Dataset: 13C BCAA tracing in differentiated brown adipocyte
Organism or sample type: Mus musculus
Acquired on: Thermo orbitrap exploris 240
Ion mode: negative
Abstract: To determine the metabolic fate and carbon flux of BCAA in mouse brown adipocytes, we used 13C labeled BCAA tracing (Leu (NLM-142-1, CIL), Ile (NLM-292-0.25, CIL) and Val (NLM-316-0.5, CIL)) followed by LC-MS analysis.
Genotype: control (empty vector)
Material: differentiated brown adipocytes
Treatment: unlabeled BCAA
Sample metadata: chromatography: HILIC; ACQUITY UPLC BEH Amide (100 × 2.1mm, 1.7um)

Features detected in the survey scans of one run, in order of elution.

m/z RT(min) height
238.011 1.34 1.0e5
202.114 1.34 1.0e5
274.076 1.34 9.1e4
267.085 1.36 1.1e6
187.015 1.36 4.5e5
277.149 1.36 4.4e5
297.075 1.36 2.2e5
230.007 1.36 2.1e5
225.044 1.36 1.9e5
287.995 1.36 1.6e5
283.059 1.36 1.6e5
227.033 1.36 1.5e5
505.094 1.36 1.1e5
293.062 1.36 1.1e5
282.083 1.36 1.1e5
202.989 1.36 1.0e5
225.087 1.36 8.6e4
427.197 1.36 8.4e4
439.030 1.36 8.2e4
214.033 1.37 1.1e6
179.989 1.37 6.3e5
163.061 1.37 4.0e5
293.124 1.37 3.8e5
221.067 1.37 3.6e5
316.921 1.37 2.0e5
279.109 1.37 1.6e5
355.223 1.37 1.4e5
338.985 1.37 8.2e4
199.038 1.39 5.7e5
129.062 1.39 4.2e5
291.109 1.39 3.6e5
159.066 1.39 2.9e5
202.090 1.39 2.9e5
129.066 1.39 2.0e5
411.007 1.39 1.0e5
357.101 1.39 9.0e4
523.004 1.39 8.6e4
325.126 1.39 8.4e4
79.957 1.40 3.6e5
203.088 1.40 3.5e5
201.035 1.40 2.4e5
224.041 1.40 2.1e5
332.895 1.40 1.2e5
129.031 1.40 1.2e5
163.007 1.40 1.0e5
251.114 1.40 1.0e5
417.872 1.40 1.0e5
145.051 1.40 9.9e4
173.046 1.42 4.7e5
355.017 1.42 3.8e5
197.022 1.42 3.2e5
190.944 1.42 2.5e5
277.093 1.42 2.1e5
199.019 1.42 1.5e5
164.002 1.42 1.2e5
336.989 1.42 1.0e5
158.061 1.43 1.1e5
95.025 1.43 8.8e4
351.004 1.44 5.1e5
161.046 1.44 4.4e5
200.018 1.44 4.0e5
71.014 1.44 2.8e5
337.024 1.44 2.1e5
122.973 1.44 1.9e5
202.105 1.44 1.1e5
261.005 1.44 1.0e5
454.000 1.44 9.1e4
197.043 1.46 6.6e5
353.020 1.46 6.4e5
188.947 1.46 4.6e5
160.974 1.46 2.3e5
413.182 1.46 1.2e5
209.013 1.46 1.1e5
253.069 1.47 3.8e5
190.943 1.47 3.4e5
158.977 1.47 2.9e5
206.962 1.47 2.8e5
172.999 1.47 1.9e5
209.067 1.47 1.4e5
180.934 1.47 1.1e5
499.014 1.47 1.1e5
289.102 1.47 9.6e4
109.942 1.47 8.0e4
355.045 1.49 2.9e5
308.994 1.49 2.3e5
190.958 1.49 2.1e5
203.088 1.49 2.0e5
204.924 1.49 1.1e5
246.959 1.49 9.9e4
564.990 1.49 9.9e4
394.923 1.49 9.2e4
215.991 1.49 7.9e4
326.981 1.50 1.1e6
165.056 1.50 9.7e5
188.958 1.50 8.0e5
190.955 1.50 6.9e5
101.024 1.50 5.9e5
289.903 1.50 3.4e5
119.035 1.50 2.6e5
357.155 1.50 2.2e5
